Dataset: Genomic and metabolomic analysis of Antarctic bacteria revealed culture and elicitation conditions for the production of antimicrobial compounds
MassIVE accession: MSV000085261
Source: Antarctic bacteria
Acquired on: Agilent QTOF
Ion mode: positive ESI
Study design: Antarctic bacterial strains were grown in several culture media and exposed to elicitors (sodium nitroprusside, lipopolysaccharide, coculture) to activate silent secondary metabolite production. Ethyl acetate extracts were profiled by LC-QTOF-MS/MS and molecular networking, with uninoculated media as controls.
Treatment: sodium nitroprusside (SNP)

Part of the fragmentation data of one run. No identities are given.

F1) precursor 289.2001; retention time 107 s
| m/z | rel. int. |
|---|---|
| 58.064 | 13 |
| 109.089 | 7 |
| 121.009 | 3 |
| 125.109 | 12 |
| 177.138 | 32 |
| 177.150 | 13 |
| 178.146 | 30 |
| 194.137 | 8 |
| 234.082 | 10 |
| 262.192 | 100 |
| 263.094 | 8 |
| 263.195 | 37 |
| 263.954 | 10 |
| 289.202 | 34 |

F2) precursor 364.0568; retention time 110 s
| m/z | rel. int. |
|---|---|
| 58.063 | 1 |
| 170.048 | 1 |
| 195.110 | 1 |
| 282.004 | 1 |
| 337.055 | 4 |
| 338.042 | 1 |
| 339.043 | 2 |
| 364.061 | 100 |

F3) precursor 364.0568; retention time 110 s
| m/z | rel. int. |
|---|---|
| 50.001 | 3 |
| 80.045 | 5 |
| 82.034 | 3 |
| 193.956 | 6 |
| 195.114 | 5 |
| 196.125 | 4 |
| 197.022 | 4 |
| 213.077 | 13 |
| 225.050 | 6 |
| 254.006 | 5 |
| 281.983 | 9 |
| 297.106 | 4 |
| 337.046 | 100 |
| 338.050 | 11 |
| 339.045 | 60 |
| 340.048 | 13 |
| 341.034 | 6 |
| 364.057 | 76 |

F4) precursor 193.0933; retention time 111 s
| m/z | rel. int. |
|---|---|
| 58.064 | 100 |
| 84.958 | 14 |
| 85.078 | 25 |
| 91.053 | 54 |
| 110.999 | 22 |
| 113.001 | 7 |
| 134.063 | 30 |
| 148.972 | 21 |
| 149.069 | 37 |
| 153.115 | 25 |
| 158.059 | 36 |
| 166.121 | 36 |
| 167.113 | 7 |
| 174.951 | 35 |
| 176.948 | 23 |
| 181.094 | 32 |
| 193.093 | 16 |

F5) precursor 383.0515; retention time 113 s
| m/z | rel. int. |
|---|---|
| 58.064 | 3 |
| 70.067 | 2 |
| 81.030 | 11 |
| 82.033 | 6 |
| 135.052 | 100 |
| 136.055 | 6 |
| 174.951 | 2 |
| 193.093 | 29 |
| 194.100 | 3 |
| 216.945 | 3 |
| 299.017 | 2 |
| 300.172 | 2 |
| 358.205 | 3 |
| 359.197 | 4 |
| 383.057 | 20 |

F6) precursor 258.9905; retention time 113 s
| m/z | rel. int. |
|---|---|
| 147.041 | 3 |
| 172.955 | 88 |
| 173.960 | 15 |
| 174.952 | 100 |
| 175.956 | 3 |
| 176.945 | 7 |
| 224.134 | 5 |
| 226.098 | 3 |
| 232.009 | 7 |
| 234.006 | 4 |

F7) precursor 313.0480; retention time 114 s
| m/z | rel. int. |
|---|---|
| 69.067 | 8 |
| 74.011 | 6 |
| 79.051 | 5 |
| 81.069 | 22 |
| 82.067 | 9 |
| 96.078 | 8 |
| 108.084 | 5 |
| 108.983 | 8 |
| 115.051 | 10 |
| 124.072 | 28 |
| 129.063 | 11 |
| 144.956 | 33 |
| 146.957 | 16 |
| 167.077 | 6 |
| 172.951 | 100 |
| 174.953 | 55 |
| 189.979 | 6 |
| 200.094 | 5 |

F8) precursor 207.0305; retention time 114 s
| m/z | rel. int. |
|---|---|
| 55.051 | 18 |
| 71.011 | 15 |
| 73.043 | 13 |
| 97.062 | 18 |
| 104.025 | 9 |
| 116.060 | 8 |
| 122.960 | 10 |
| 164.143 | 7 |
| 176.980 | 14 |
| 178.925 | 7 |
| 189.022 | 9 |
| 191.000 | 63 |
| 191.110 | 12 |
| 191.993 | 7 |
| 192.989 | 6 |
| 193.070 | 6 |
| 194.989 | 6 |
| 207.029 | 100 |

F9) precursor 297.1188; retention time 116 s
| m/z | rel. int. |
|---|---|
| 50.001 | 5 |
| 58.068 | 37 |
| 59.063 | 15 |
| 81.031 | 94 |
| 105.031 | 3 |
| 125.110 | 10 |
| 127.069 | 10 |
| 129.087 | 14 |
| 145.031 | 10 |
| 148.070 | 28 |
| 154.092 | 5 |
| 175.087 | 30 |
| 253.086 | 3 |
| 270.110 | 100 |
| 271.119 | 24 |
| 273.110 | 3 |
| 280.144 | 5 |
| 297.117 | 70 |

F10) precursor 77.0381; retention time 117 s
| m/z | rel. int. |
|---|---|
| 51.018 | 100 |
| 52.024 | 28 |
| 77.035 | 87 |

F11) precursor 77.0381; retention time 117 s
| m/z | rel. int. |
|---|---|
| 50.011 | 7 |
| 51.018 | 100 |
| 52.021 | 11 |
| 63.017 | 7 |

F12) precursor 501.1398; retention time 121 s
| m/z | rel. int. |
|---|---|
| 51.067 | 2 |
| 140.074 | 5 |
| 257.997 | 4 |
| 347.198 | 4 |
| 349.047 | 4 |
| 349.161 | 4 |
| 361.118 | 2 |
| 372.232 | 4 |
| 392.096 | 2 |
| 396.104 | 2 |
| 417.330 | 2 |
| 474.121 | 5 |
| 475.130 | 4 |
| 476.110 | 6 |
| 486.265 | 4 |
| 498.317 | 1 |
| 501.137 | 100 |

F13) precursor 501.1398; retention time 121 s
| m/z | rel. int. |
|---|---|
| 58.058 | 7 |
| 59.055 | 7 |
| 86.089 | 7 |
| 183.107 | 6 |
| 195.143 | 8 |
| 199.099 | 6 |
| 217.124 | 6 |
| 228.088 | 7 |
| 231.101 | 5 |
| 349.038 | 10 |
| 350.142 | 7 |
| 351.030 | 6 |
| 474.129 | 29 |
| 475.140 | 20 |
| 476.124 | 41 |
| 478.116 | 7 |
| 484.194 | 9 |
| 501.136 | 100 |

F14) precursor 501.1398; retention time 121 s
| m/z | rel. int. |
|---|---|
| 59.055 | 58 |
| 92.041 | 33 |
| 126.083 | 51 |
| 148.064 | 58 |
| 153.055 | 35 |
| 181.119 | 33 |
| 195.142 | 33 |
| 197.074 | 41 |
| 220.025 | 40 |
| 230.000 | 91 |
| 232.003 | 39 |
| 233.116 | 41 |
| 254.996 | 30 |
| 259.995 | 32 |
| 349.038 | 43 |
| 474.124 | 100 |
| 475.131 | 44 |
| 476.114 | 96 |

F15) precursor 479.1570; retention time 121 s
| m/z | rel. int. |
|---|---|
| 110.088 | 23 |
| 193.083 | 29 |
| 217.095 | 12 |
| 222.149 | 41 |
| 223.155 | 26 |
| 230.001 | 17 |
| 257.997 | 100 |
| 259.995 | 65 |
| 291.919 | 10 |
| 301.138 | 30 |
| 307.139 | 11 |
| 327.065 | 15 |
| 330.115 | 13 |
| 357.044 | 10 |
| 379.255 | 15 |
| 397.226 | 12 |
| 452.147 | 48 |
| 479.155 | 80 |

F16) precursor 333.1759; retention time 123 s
| m/z | rel. int. |
|---|---|
| 81.031 | 11 |
| 82.033 | 7 |
| 127.073 | 9 |
| 149.023 | 5 |
| 171.005 | 5 |
| 174.956 | 9 |
| 175.084 | 29 |
| 179.077 | 6 |
| 181.085 | 63 |
| 182.085 | 17 |
| 183.097 | 11 |
| 223.125 | 5 |
| 239.024 | 5 |
| 306.167 | 57 |
| 307.175 | 11 |
| 308.183 | 23 |
| 309.195 | 5 |
| 333.178 | 100 |

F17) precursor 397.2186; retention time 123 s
| m/z | rel. int. |
|---|---|
| 71.087 | 9 |
| 83.065 | 9 |
| 95.085 | 17 |
| 98.098 | 100 |
| 107.083 | 9 |
| 112.063 | 16 |
| 117.051 | 19 |
| 119.082 | 9 |
| 126.130 | 14 |
| 148.072 | 19 |
| 175.079 | 9 |
| 176.950 | 14 |
| 177.106 | 12 |
| 195.048 | 23 |
| 234.112 | 20 |
| 245.126 | 39 |
| 261.115 | 14 |
| 262.120 | 11 |

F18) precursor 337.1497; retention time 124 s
| m/z | rel. int. |
|---|---|
| 123.114 | 5 |
| 157.081 | 4 |
| 168.100 | 2 |
| 219.114 | 4 |
| 237.080 | 3 |
| 239.136 | 4 |
| 255.070 | 21 |
| 256.075 | 2 |
| 266.111 | 11 |
| 283.143 | 3 |
| 293.096 | 2 |
| 304.140 | 5 |
| 310.096 | 2 |
| 311.100 | 5 |
| 321.234 | 3 |
| 322.141 | 27 |
| 328.105 | 5 |
| 337.150 | 100 |

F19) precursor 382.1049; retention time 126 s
| m/z | rel. int. |
|---|---|
| 58.067 | 10 |
| 125.105 | 10 |
| 172.952 | 6 |
| 184.113 | 6 |
| 212.984 | 5 |
| 214.979 | 7 |
| 230.012 | 7 |
| 230.027 | 6 |
| 232.003 | 7 |
| 270.051 | 8 |
| 272.036 | 7 |
| 293.112 | 7 |
| 298.035 | 19 |
| 298.223 | 5 |
| 300.053 | 23 |
| 355.073 | 8 |
| 367.092 | 5 |
| 382.109 | 100 |

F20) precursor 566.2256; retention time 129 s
| m/z | rel. int. |
|---|---|
| 58.066 | 4 |
| 110.097 | 100 |
| 111.102 | 7 |
| 128.105 | 6 |
| 153.103 | 7 |
| 155.116 | 5 |
| 156.101 | 37 |
| 194.169 | 5 |
| 264.206 | 34 |
| 299.069 | 14 |
| 300.075 | 4 |
| 301.066 | 5 |
| 454.166 | 20 |
| 455.166 | 5 |
| 456.162 | 15 |
| 482.164 | 14 |
| 484.158 | 15 |
| 485.155 | 5 |

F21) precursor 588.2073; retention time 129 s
| m/z | rel. int. |
|---|---|
| 59.061 | 5 |
| 128.112 | 2 |
| 153.102 | 2 |
| 195.106 | 3 |
| 197.096 | 3 |
| 219.140 | 3 |
| 247.140 | 2 |
| 307.006 | 3 |
| 367.054 | 4 |
| 369.058 | 5 |
| 395.075 | 2 |
| 398.974 | 3 |
| 400.131 | 2 |
| 434.098 | 3 |
| 436.114 | 6 |
| 437.110 | 3 |
| 563.206 | 4 |
| 588.214 | 100 |

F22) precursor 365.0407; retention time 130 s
| m/z | rel. int. |
|---|---|
| 81.031 | 100 |
| 82.034 | 2 |
| 117.041 | 3 |
| 148.074 | 10 |
| 149.079 | 3 |
| 175.084 | 21 |
| 338.032 | 10 |
| 339.038 | 2 |
| 340.029 | 7 |
| 365.042 | 24 |

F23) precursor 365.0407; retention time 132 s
| m/z | rel. int. |
|---|---|
| 81.029 | 41 |
| 89.057 | 13 |
| 338.030 | 13 |
| 365.041 | 100 |

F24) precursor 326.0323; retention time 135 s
| m/z | rel. int. |
|---|---|
| 71.054 | 3 |
| 151.107 | 8 |
| 214.006 | 3 |
| 230.010 | 3 |
| 241.989 | 4 |
| 253.213 | 6 |
| 266.246 | 4 |
| 270.046 | 2 |
| 272.059 | 3 |
| 298.039 | 100 |
| 299.044 | 17 |
| 300.036 | 65 |
| 301.035 | 9 |
| 326.036 | 56 |

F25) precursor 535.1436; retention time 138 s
| m/z | rel. int. |
|---|---|
| 50.000 | 5 |
| 58.062 | 4 |
| 59.049 | 4 |
| 69.072 | 7 |
| 71.083 | 9 |
| 172.946 | 4 |
| 175.081 | 34 |
| 203.078 | 19 |
| 233.126 | 18 |
| 260.134 | 49 |
| 261.140 | 11 |
| 282.277 | 4 |
| 287.145 | 100 |
| 288.148 | 13 |
| 313.225 | 7 |
| 318.179 | 20 |
| 345.185 | 18 |
| 346.194 | 4 |

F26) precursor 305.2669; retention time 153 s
| m/z | rel. int. |
|---|---|
| 58.082 | 9 |
| 71.104 | 22 |
| 89.080 | 96 |
| 101.075 | 21 |
| 109.050 | 20 |
| 133.104 | 60 |
| 151.074 | 27 |
| 151.118 | 100 |
| 271.222 | 17 |

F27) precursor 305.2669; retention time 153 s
| m/z | rel. int. |
|---|---|
| 57.086 | 53 |
| 58.083 | 41 |
| 71.103 | 50 |
| 72.104 | 30 |
| 74.083 | 24 |
| 89.080 | 65 |
| 91.073 | 100 |
| 92.077 | 38 |
| 104.129 | 79 |
| 107.103 | 42 |
| 113.074 | 33 |
| 137.115 | 15 |
| 179.125 | 8 |
| 213.260 | 20 |
| 221.138 | 28 |
| 235.185 | 17 |
| 278.092 | 17 |

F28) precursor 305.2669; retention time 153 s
| m/z | rel. int. |
|---|---|
| 57.086 | 63 |
| 58.081 | 88 |
| 71.102 | 18 |
| 77.055 | 14 |
| 91.074 | 100 |
| 92.075 | 24 |
| 121.121 | 6 |
| 132.100 | 19 |
| 165.167 | 8 |
| 168.106 | 3 |
| 181.102 | 23 |

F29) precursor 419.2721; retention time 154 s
| m/z | rel. int. |
|---|---|
| 71.083 | 4 |
| 75.042 | 4 |
| 89.055 | 6 |
| 178.025 | 3 |
| 188.106 | 5 |
| 205.120 | 3 |
| 214.126 | 3 |
| 223.134 | 5 |
| 249.139 | 4 |
| 251.044 | 5 |
| 260.166 | 3 |
| 277.179 | 3 |
| 307.100 | 4 |
| 317.164 | 3 |
| 341.256 | 8 |
| 348.251 | 5 |
| 361.298 | 3 |
| 419.276 | 100 |

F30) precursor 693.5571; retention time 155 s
| m/z | rel. int. |
|---|---|
| 168.950 | 1 |
| 242.291 | 1 |
| 243.301 | 1 |
| 341.254 | 1 |
| 369.201 | 1 |
| 526.210 | 1 |
| 591.031 | 1 |
| 616.398 | 1 |
| 650.345 | 1 |
| 676.465 | 1 |
| 677.975 | 2 |
| 678.089 | 1 |
| 678.937 | 1 |
| 688.948 | 1 |
| 693.560 | 100 |

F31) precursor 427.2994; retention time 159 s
| m/z | rel. int. |
|---|---|
| 129.053 | 7 |
| 225.157 | 8 |
| 227.052 | 3 |
| 271.153 | 7 |
| 300.082 | 2 |
| 344.038 | 4 |
| 345.066 | 4 |
| 367.197 | 5 |
| 402.078 | 2 |
| 411.313 | 6 |
| 425.213 | 5 |
| 427.300 | 100 |

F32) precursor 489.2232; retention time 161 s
| m/z | rel. int. |
|---|---|
| 77.036 | 5 |
| 81.032 | 14 |
| 85.067 | 4 |
| 97.099 | 2 |
| 103.049 | 3 |
| 105.069 | 100 |
| 106.072 | 9 |
| 111.045 | 8 |
| 113.097 | 4 |
| 119.048 | 12 |
| 120.049 | 2 |
| 121.061 | 2 |
| 292.967 | 3 |
| 299.250 | 5 |
| 320.896 | 3 |
| 454.331 | 6 |

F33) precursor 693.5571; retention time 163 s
| m/z | rel. int. |
|---|---|
| 59.047 | 1 |
| 59.060 | 2 |
| 105.069 | 1 |
| 242.284 | 2 |
| 277.153 | 1 |
| 297.079 | 2 |
| 311.293 | 1 |
| 346.259 | 1 |
| 464.300 | 1 |
| 624.079 | 1 |
| 693.563 | 100 |

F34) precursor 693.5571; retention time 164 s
| m/z | rel. int. |
|---|---|
| 87.053 | 40 |
| 129.078 | 100 |
| 144.113 | 27 |
| 172.122 | 34 |
| 203.135 | 28 |
| 249.229 | 22 |
| 265.258 | 37 |
| 278.198 | 36 |
| 338.354 | 24 |
| 347.248 | 47 |
| 417.205 | 50 |
| 549.287 | 33 |
| 557.326 | 45 |
| 581.431 | 23 |
| 660.424 | 27 |
| 664.457 | 22 |
| 674.648 | 24 |

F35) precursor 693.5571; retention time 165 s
| m/z | rel. int. |
|---|---|
| 101.072 | 47 |
| 113.102 | 28 |
| 135.092 | 62 |
| 153.062 | 33 |
| 179.111 | 31 |
| 279.994 | 29 |
| 284.193 | 34 |
| 292.253 | 32 |
| 301.181 | 42 |
| 312.304 | 35 |
| 383.254 | 22 |
| 429.310 | 57 |
| 459.329 | 25 |
| 460.241 | 39 |
| 491.174 | 51 |
| 505.086 | 21 |
| 612.339 | 25 |
| 641.328 | 100 |

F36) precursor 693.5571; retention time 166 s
| m/z | rel. int. |
|---|---|
| 103.039 | 1 |
| 239.879 | 2 |
| 259.163 | 1 |
| 296.125 | 1 |
| 313.154 | 1 |
| 393.323 | 1 |
| 455.423 | 1 |
| 476.378 | 1 |
| 537.209 | 1 |
| 538.723 | 1 |
| 540.161 | 1 |
| 637.359 | 1 |
| 649.345 | 1 |
| 677.410 | 1 |
| 693.565 | 100 |

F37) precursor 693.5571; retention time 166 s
| m/z | rel. int. |
|---|---|
| 105.070 | 3 |
| 195.100 | 1 |
| 214.144 | 2 |
| 295.069 | 2 |
| 299.256 | 2 |
| 305.144 | 1 |
| 318.180 | 1 |
| 319.182 | 1 |
| 326.350 | 1 |
| 392.130 | 1 |
| 395.302 | 2 |
| 547.263 | 1 |
| 637.323 | 1 |
| 639.344 | 1 |
| 651.411 | 5 |
| 652.411 | 2 |
| 653.658 | 1 |
| 693.562 | 100 |

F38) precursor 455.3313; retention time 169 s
| m/z | rel. int. |
|---|---|
| 69.069 | 74 |
| 89.245 | 20 |
| 332.321 | 31 |
| 455.326 | 100 |

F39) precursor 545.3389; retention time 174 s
| m/z | rel. int. |
|---|---|
| 87.044 | 5 |
| 119.050 | 2 |
| 203.121 | 1 |
| 343.297 | 4 |
| 372.112 | 1 |
| 518.902 | 4 |
| 542.712 | 1 |
| 543.164 | 1 |
| 545.343 | 100 |

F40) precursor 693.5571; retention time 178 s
| m/z | rel. int. |
|---|---|
| 258.793 | 2 |
| 304.218 | 1 |
| 309.281 | 1 |
| 391.159 | 1 |
| 395.232 | 2 |
| 417.262 | 2 |
| 524.351 | 1 |
| 626.418 | 1 |
| 678.367 | 1 |
| 690.841 | 1 |
| 693.563 | 100 |

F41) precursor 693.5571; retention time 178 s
| m/z | rel. int. |
|---|---|
| 74.094 | 2 |
| 219.192 | 2 |
| 225.178 | 4 |
| 289.199 | 3 |
| 311.291 | 3 |
| 353.202 | 2 |
| 359.247 | 3 |
| 380.198 | 2 |
| 391.152 | 2 |
| 399.228 | 3 |
| 400.284 | 2 |
| 473.297 | 3 |
| 477.240 | 3 |
| 524.217 | 2 |
| 650.461 | 2 |
| 651.149 | 2 |
| 657.380 | 2 |
| 693.562 | 100 |

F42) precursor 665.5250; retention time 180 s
| m/z | rel. int. |
|---|---|
| 59.061 | 2 |
| 113.061 | 2 |
| 131.066 | 1 |
| 139.150 | 2 |
| 219.186 | 1 |
| 281.047 | 1 |
| 415.340 | 1 |
| 423.787 | 1 |
| 437.336 | 1 |
| 463.329 | 1 |
| 513.363 | 1 |
| 527.329 | 1 |
| 608.376 | 1 |
| 649.593 | 1 |
| 656.979 | 1 |
| 663.827 | 1 |
| 665.532 | 100 |

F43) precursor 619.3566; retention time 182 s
| m/z | rel. int. |
|---|---|
| 619.363 | 100 |
| 619.463 | 1 |

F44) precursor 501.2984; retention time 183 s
| m/z | rel. int. |
|---|---|
| 85.101 | 1 |
| 96.950 | 1 |
| 282.045 | 1 |
| 489.050 | 1 |
| 501.303 | 100 |

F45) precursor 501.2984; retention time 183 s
| m/z | rel. int. |
|---|---|
| 129.053 | 3 |
| 238.115 | 1 |
| 293.056 | 1 |
| 445.355 | 1 |
| 501.301 | 100 |

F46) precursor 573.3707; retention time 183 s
| m/z | rel. int. |
|---|---|
| 59.058 | 2 |
| 100.108 | 6 |
| 106.069 | 2 |
| 236.175 | 1 |
| 301.161 | 2 |
| 325.224 | 2 |
| 336.279 | 1 |
| 355.075 | 3 |
| 557.404 | 1 |
| 557.552 | 2 |
| 573.375 | 100 |

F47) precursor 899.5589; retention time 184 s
| m/z | rel. int. |
|---|---|
| 51.036 | 1 |
| 59.059 | 2 |
| 214.887 | 1 |
| 295.139 | 2 |
| 325.174 | 1 |
| 385.198 | 2 |
| 432.290 | 1 |
| 588.311 | 1 |
| 616.512 | 1 |
| 646.610 | 1 |
| 673.471 | 1 |
| 683.588 | 2 |
| 776.868 | 1 |
| 867.982 | 4 |
| 891.673 | 1 |
| 894.323 | 1 |
| 895.570 | 1 |
| 899.568 | 100 |

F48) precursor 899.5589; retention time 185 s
| m/z | rel. int. |
|---|---|
| 97.105 | 3 |
| 123.039 | 5 |
| 433.360 | 2 |
| 441.248 | 1 |
| 445.259 | 2 |
| 495.242 | 3 |
| 540.474 | 2 |
| 585.701 | 2 |
| 601.520 | 1 |
| 609.338 | 2 |
| 621.953 | 2 |
| 637.361 | 4 |
| 646.329 | 2 |
| 694.402 | 1 |
| 795.662 | 1 |
| 813.702 | 1 |
| 863.708 | 1 |
| 899.565 | 100 |

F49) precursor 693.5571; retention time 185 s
| m/z | rel. int. |
|---|---|
| 111.113 | 1 |
| 161.117 | 1 |
| 223.093 | 1 |
| 312.250 | 1 |
| 685.978 | 1 |
| 693.563 | 100 |

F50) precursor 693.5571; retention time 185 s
| m/z | rel. int. |
|---|---|
| 67.055 | 2 |
| 74.059 | 2 |
| 121.100 | 1 |
| 123.116 | 1 |
| 128.102 | 1 |
| 151.152 | 1 |
| 226.240 | 1 |
| 258.112 | 1 |
| 311.296 | 2 |
| 313.270 | 1 |
| 333.173 | 1 |
| 357.294 | 1 |
| 469.269 | 1 |
| 494.285 | 1 |
| 498.332 | 1 |
| 508.334 | 1 |
| 650.441 | 1 |
| 693.561 | 100 |

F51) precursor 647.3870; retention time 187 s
| m/z | rel. int. |
|---|---|
| 647.394 | 100 |

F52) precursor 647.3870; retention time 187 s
| m/z | rel. int. |
|---|---|
| 69.037 | 1 |
| 81.070 | 1 |
| 85.027 | 1 |
| 99.046 | 1 |
| 105.071 | 1 |
| 121.068 | 1 |
| 249.115 | 2 |
| 321.246 | 1 |
| 391.155 | 1 |
| 527.332 | 1 |
| 528.329 | 1 |
| 629.368 | 1 |
| 647.393 | 100 |

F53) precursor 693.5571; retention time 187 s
| m/z | rel. int. |
|---|---|
| 693.451 | 1 |
| 693.563 | 100 |
| 693.663 | 1 |
| 693.716 | 1 |
| 693.880 | 1 |
| 693.980 | 1 |

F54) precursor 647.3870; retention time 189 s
| m/z | rel. int. |
|---|---|
| 398.317 | 1 |
| 633.457 | 1 |
| 647.393 | 100 |

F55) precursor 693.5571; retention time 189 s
| m/z | rel. int. |
|---|---|
| 101.060 | 1 |
| 208.232 | 1 |
| 693.563 | 100 |

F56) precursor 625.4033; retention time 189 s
| m/z | rel. int. |
|---|---|
| 105.070 | 100 |
| 106.076 | 8 |
| 107.075 | 8 |
| 245.085 | 4 |
| 378.801 | 15 |
| 625.411 | 52 |

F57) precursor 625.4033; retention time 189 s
| m/z | rel. int. |
|---|---|
| 57.035 | 4 |
| 71.088 | 5 |
| 81.033 | 7 |
| 105.069 | 100 |
| 181.019 | 3 |
| 185.095 | 4 |
| 386.304 | 2 |
| 625.400 | 4 |

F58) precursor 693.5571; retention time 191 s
| m/z | rel. int. |
|---|---|
| 309.270 | 1 |
| 435.221 | 2 |
| 435.241 | 2 |
| 437.250 | 1 |
| 453.212 | 1 |
| 535.321 | 1 |
| 653.426 | 1 |
| 677.529 | 1 |
| 678.501 | 1 |
| 693.566 | 100 |

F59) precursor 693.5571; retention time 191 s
| m/z | rel. int. |
|---|---|
| 59.060 | 2 |
| 136.042 | 1 |
| 227.198 | 1 |
| 436.233 | 2 |
| 436.331 | 1 |
| 437.243 | 2 |
| 675.442 | 1 |
| 693.565 | 100 |

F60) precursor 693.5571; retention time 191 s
| m/z | rel. int. |
|---|---|
| 59.052 | 3 |
| 81.069 | 2 |
| 87.045 | 4 |
| 89.056 | 3 |
| 133.064 | 2 |
| 309.269 | 1 |
| 321.212 | 1 |
| 340.057 | 2 |
| 347.280 | 2 |
| 357.171 | 2 |
| 417.217 | 2 |
| 436.237 | 3 |
| 437.242 | 4 |
| 439.243 | 2 |
| 483.295 | 1 |
| 534.405 | 4 |
| 664.443 | 2 |
| 693.564 | 100 |

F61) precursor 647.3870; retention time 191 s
| m/z | rel. int. |
|---|---|
| 143.081 | 23 |
| 153.103 | 11 |
| 237.177 | 2 |
| 284.186 | 6 |
| 335.215 | 9 |
| 391.201 | 34 |
| 392.219 | 14 |
| 393.234 | 19 |
| 448.352 | 4 |
| 521.394 | 7 |
| 545.325 | 4 |
| 631.448 | 5 |
| 644.796 | 2 |
| 647.392 | 100 |

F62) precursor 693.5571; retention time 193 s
| m/z | rel. int. |
|---|---|
| 105.069 | 1 |
| 311.290 | 2 |
| 350.124 | 1 |
| 357.186 | 1 |
| 409.301 | 2 |
| 411.299 | 1 |
| 413.313 | 4 |
| 435.225 | 2 |
| 515.363 | 2 |
| 516.368 | 2 |
| 533.378 | 8 |
| 534.389 | 1 |
| 646.470 | 3 |
| 653.440 | 5 |
| 654.435 | 1 |
| 679.437 | 1 |
| 690.450 | 1 |
| 693.561 | 100 |

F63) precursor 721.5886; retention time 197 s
| m/z | rel. int. |
|---|---|
| 86.096 | 1 |
| 129.062 | 1 |
| 681.471 | 1 |
| 707.393 | 1 |
| 717.042 | 1 |
| 721.596 | 100 |

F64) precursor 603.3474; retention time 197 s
| m/z | rel. int. |
|---|---|
| 295.186 | 1 |
| 457.160 | 2 |
| 526.419 | 1 |
| 603.353 | 100 |

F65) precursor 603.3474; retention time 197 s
| m/z | rel. int. |
|---|---|
| 57.069 | 4 |
| 69.073 | 5 |
| 207.038 | 9 |
| 223.059 | 5 |
| 307.209 | 9 |
| 319.075 | 19 |
| 321.234 | 6 |
| 323.338 | 10 |
| 439.211 | 26 |
| 545.406 | 2 |
| 586.556 | 1 |
| 603.350 | 100 |

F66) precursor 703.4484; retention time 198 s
| m/z | rel. int. |
|---|---|
| 645.671 | 1 |
| 703.455 | 100 |

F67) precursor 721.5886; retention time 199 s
| m/z | rel. int. |
|---|---|
| 435.240 | 1 |
| 436.235 | 1 |
| 437.244 | 2 |
| 438.262 | 1 |
| 721.598 | 100 |

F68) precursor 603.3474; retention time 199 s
| m/z | rel. int. |
|---|---|
| 135.126 | 30 |
| 195.134 | 13 |
| 268.212 | 16 |
| 455.325 | 24 |
| 603.353 | 100 |

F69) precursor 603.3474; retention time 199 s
| m/z | rel. int. |
|---|---|
| 57.069 | 100 |
| 110.103 | 32 |
| 142.073 | 20 |
| 285.231 | 35 |
| 308.248 | 48 |
| 326.254 | 80 |
| 350.232 | 26 |
| 495.257 | 24 |
| 495.293 | 40 |
| 558.306 | 10 |
| 558.395 | 28 |
| 603.347 | 67 |

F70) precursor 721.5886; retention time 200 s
| m/z | rel. int. |
|---|---|
| 437.241 | 1 |
| 721.597 | 100 |

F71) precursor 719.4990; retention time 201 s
| m/z | rel. int. |
|---|---|
| 435.234 | 12 |
| 436.241 | 2 |
| 719.508 | 100 |

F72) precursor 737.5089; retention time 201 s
| m/z | rel. int. |
|---|---|
| 413.249 | 41 |
| 602.094 | 22 |
| 699.859 | 16 |
| 734.123 | 6 |
| 737.516 | 100 |

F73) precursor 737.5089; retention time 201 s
| m/z | rel. int. |
|---|---|
| 59.063 | 87 |
| 97.065 | 21 |
| 97.095 | 29 |
| 277.903 | 32 |
| 446.311 | 10 |
| 483.287 | 17 |
| 495.304 | 14 |
| 509.305 | 25 |
| 516.366 | 9 |
| 554.406 | 16 |
| 653.136 | 8 |
| 677.456 | 17 |
| 693.635 | 16 |
| 737.514 | 100 |

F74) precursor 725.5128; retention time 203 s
| m/z | rel. int. |
|---|---|
| 55.052 | 2 |
| 81.068 | 4 |
| 212.083 | 1 |
| 299.273 | 1 |
| 483.293 | 3 |
| 563.218 | 1 |
| 725.520 | 100 |
